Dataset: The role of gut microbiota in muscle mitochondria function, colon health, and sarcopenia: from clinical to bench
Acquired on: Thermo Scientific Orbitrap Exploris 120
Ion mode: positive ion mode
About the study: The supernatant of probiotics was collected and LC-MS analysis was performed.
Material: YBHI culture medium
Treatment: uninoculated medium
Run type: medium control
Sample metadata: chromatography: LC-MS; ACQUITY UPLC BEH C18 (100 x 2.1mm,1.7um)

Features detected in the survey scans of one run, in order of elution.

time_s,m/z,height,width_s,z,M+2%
242,838.4,4.7e5,5,-,-
242,957.5,4.5e5,3,-,-
242,195.1,3.1e5,17,-,-
242,261.7,3.0e5,8,-,-
242,742.9,3.0e5,5,-,-
242,595.8,2.8e5,3,-,-
242,567.3,2.2e5,7,-,-
243,275.1,3.7e6,3,-,-
243,414.2,2.8e6,3,-,-
243,374.2,2.4e6,4,-,-
243,345.2,1.6e6,3,-,-
243,414.7,1.4e6,3,-,-
243,559.2,1.0e6,5,-,-
243,473.2,1.0e6,5,-,-
243,227.7,6.6e5,9,-,-
243,704.9,4.2e5,5,-,-
243,325.7,3.8e5,7,-,-
243,206.1,3.5e5,7,-,-
243,765.9,2.4e5,5,-,-
243,679.3,2.2e5,5,-,-
244,361.2,3.8e6,3,-,-
244,587.3,3.3e6,3,1,-
244,454.3,2.8e6,3,1,-
244,418.1,2.7e6,4,-,-
244,587.8,2.6e6,3,1,-
244,517.3,2.0e6,3,-,-
244,582.8,1.7e6,4,-,-
244,585.3,1.6e6,9,-,-
244,1151.6,1.3e6,4,1,-
244,557.3,1.1e6,3,-,-
244,457.3,1.1e6,3,-,-
244,558.3,1.1e6,4,-,-
244,440.1,9.1e5,3,-,-
244,211.1,8.5e5,5,-,-
244,1027.5,8.2e5,5,1,-
244,176.1,8.0e5,3,-,-
244,470.2,7.3e5,3,-,-
244,270.2,6.8e5,3,-,-
244,1027.0,5.1e5,5,1,-
244,480.3,4.6e5,5,-,-
244,777.4,3.9e5,4,-,-
244,699.9,2.9e5,5,-,-
244,299.1,2.7e5,7,-,-
244,159.1,2.4e5,6,-,-
244,359.2,3.0e6,3,-,-
244,459.2,2.6e6,3,1,-
244,213.1,1.1e6,5,-,-
244,468.3,8.4e5,5,1,-
244,471.2,7.6e5,11,-,-
244,273.1,4.8e5,5,-,-
244,426.2,4.3e5,6,-,-
244,549.3,3.6e5,3,-,-
244,652.3,3.2e5,9,-,-
245,413.2,2.8e6,5,-,-
245,463.2,2.7e6,3,-,-
245,227.1,2.6e6,3,-,-
245,943.5,2.0e6,3,1,21
245,700.3,1.6e6,3,-,-
245,401.2,6.5e5,3,-,-
245,516.3,4.9e5,9,-,-
245,808.4,4.8e5,3,-,-
245,463.6,4.8e5,3,-,-
245,431.7,4.4e5,3,-,-
245,751.4,4.0e5,8,-,-
245,381.1,3.9e5,3,-,-
245,751.9,3.6e5,3,-,-
245,694.4,3.0e5,5,-,-
246,611.8,3.5e6,4,1,-
246,436.2,2.2e6,3,-,-
246,530.2,1.8e6,3,1,-
246,173.1,1.7e6,3,-,-
246,447.2,1.3e6,7,-,-
246,433.2,1.2e6,8,-,-
246,261.1,1.0e6,3,-,-
246,312.2,9.3e5,3,-,-
246,682.8,8.5e5,3,1,-
246,600.3,8.3e5,3,-,-
246,72.6,6.2e5,3,-,-
246,394.1,5.9e5,3,-,-
246,635.3,5.6e5,3,1,-
246,794.4,5.5e5,3,-,-
246,412.2,5.4e5,4,-,-
246,399.1,5.3e5,7,-,-
246,794.9,3.8e5,3,-,-
246,639.4,3.6e5,7,-,-
246,234.6,3.5e5,5,-,-
246,604.8,2.8e5,8,-,-
246,300.2,2.3e5,8,-,-
246,371.2,2.3e5,7,-,-
246,315.2,2.7e6,3,-,-
246,575.3,2.6e6,4,-,-
246,319.1,2.1e6,3,-,-
246,359.2,2.0e6,3,-,-
246,317.2,2.0e6,7,-,-
246,844.4,1.9e6,3,1,13
246,229.1,1.5e6,7,-,-
246,683.4,5.7e5,5,-,-
246,332.1,5.6e5,4,-,-
246,769.4,3.2e5,5,-,-
247,464.2,3.5e6,3,-,-
247,511.3,3.0e6,3,1,-
247,294.2,2.3e6,7,-,-
247,431.2,2.1e6,3,-,-
247,310.1,1.9e6,3,-,-
247,316.1,1.8e6,3,-,-
247,328.1,8.7e5,4,-,-
247,323.7,8.3e5,4,-,-
247,192.1,7.7e5,3,-,-
247,733.3,7.1e5,6,-,-
247,282.1,6.7e5,3,-,-
247,292.1,6.1e5,5,-,-
247,278.1,6.1e5,5,-,-
247,296.1,5.4e5,3,-,-
247,178.1,5.1e5,3,-,-
247,252.1,4.8e5,5,-,-
247,308.2,3.7e5,3,-,-
247,659.3,3.5e5,2,-,-
247,212.1,3.4e5,4,-,-
248,490.2,3.4e6,3,-,-
248,501.2,2.0e6,3,-,-
248,529.3,1.4e6,3,-,-
248,348.1,1.3e6,4,-,-
248,719.3,7.8e5,4,-,-
248,542.2,6.0e5,3,-,-
248,750.4,5.2e5,4,-,-
248,372.1,5.0e5,4,-,-
248,682.9,5.0e5,3,-,-
248,628.3,3.2e5,4,-,-
248,594.2,3.8e6,3,1,-
248,382.7,3.3e6,4,1,-
248,687.4,2.4e6,9,1,-
248,247.1,1.1e6,3,-,-
248,548.3,6.6e5,3,-,-
248,445.2,5.9e5,4,-,-
248,442.2,5.4e5,3,-,-
248,650.8,5.4e5,5,1,-
248,787.4,4.1e5,5,-,-
248,970.5,3.6e5,3,-,-
248,744.4,3.6e5,5,-,-
248,671.3,3.0e5,5,-,-
248,868.4,2.6e5,3,-,-
248,426.7,2.2e5,4,-,-
248,914.4,2.2e5,4,-,-
249,362.2,3.9e6,4,-,-
249,504.2,3.2e6,3,-,-
249,414.2,2.3e6,3,-,-
249,649.8,2.2e6,3,1,13
249,650.3,1.6e6,5,1,-
249,460.2,1.6e6,3,-,-
249,1135.5,1.2e6,3,1,-
249,197.1,1.0e6,3,1,-
249,629.4,9.8e5,3,-,-
249,527.2,6.9e5,3,-,-
249,349.2,6.6e5,5,-,-
249,574.3,6.0e5,5,-,-
249,691.1,5.6e5,4,-,-
249,321.1,5.3e5,7,-,-
249,513.3,5.1e5,3,-,-
249,793.4,3.7e5,3,-,-
249,885.4,3.7e5,4,-,-
249,203.1,3.5e5,4,-,-
249,852.4,3.3e5,3,-,-
249,84.9,3.3e5,3,-,-
249,750.9,3.3e5,3,-,-
249,261.7,2.6e5,5,-,-
249,729.4,2.4e5,7,-,-
249,668.3,2.3e5,4,-,-
250,657.8,2.6e6,4,-,-
250,488.3,1.9e6,4,-,-
250,560.2,1.6e6,3,-,-
250,390.2,1.3e6,3,-,-
250,411.2,1.3e6,5,-,-
250,400.2,8.6e5,3,-,-
250,221.1,8.5e5,3,-,-
250,72.1,7.4e5,19,-,-
250,422.2,6.5e5,3,-,-
250,544.3,6.3e5,3,-,-
250,978.0,5.5e5,5,1,-
250,475.3,5.3e5,3,-,-
250,578.3,4.7e5,5,-,-
250,672.4,4.1e5,4,1,-
250,802.4,3.7e5,5,-,-
250,841.4,3.5e5,3,1,-
250,452.2,3.5e5,5,-,-
250,451.2,2.6e5,4,-,-
250,463.2,2.7e6,3,-,-
250,173.0,2.3e6,4,-,-
250,329.2,1.9e6,3,-,-
250,803.9,7.1e5,3,1,-
250,420.2,6.9e5,5,-,-
250,99.0,6.5e5,4,-,-
250,439.1,6.2e5,3,-,-
250,434.2,5.5e5,4,-,-
250,509.3,5.0e5,4,-,-
250,834.4,4.4e5,4,1,-
250,480.2,4.4e5,4,1,-
250,978.5,3.8e5,6,-,-
250,214.0,3.7e5,9,-,-
250,746.4,3.0e5,5,-,-
250,1003.5,2.5e5,5,-,-
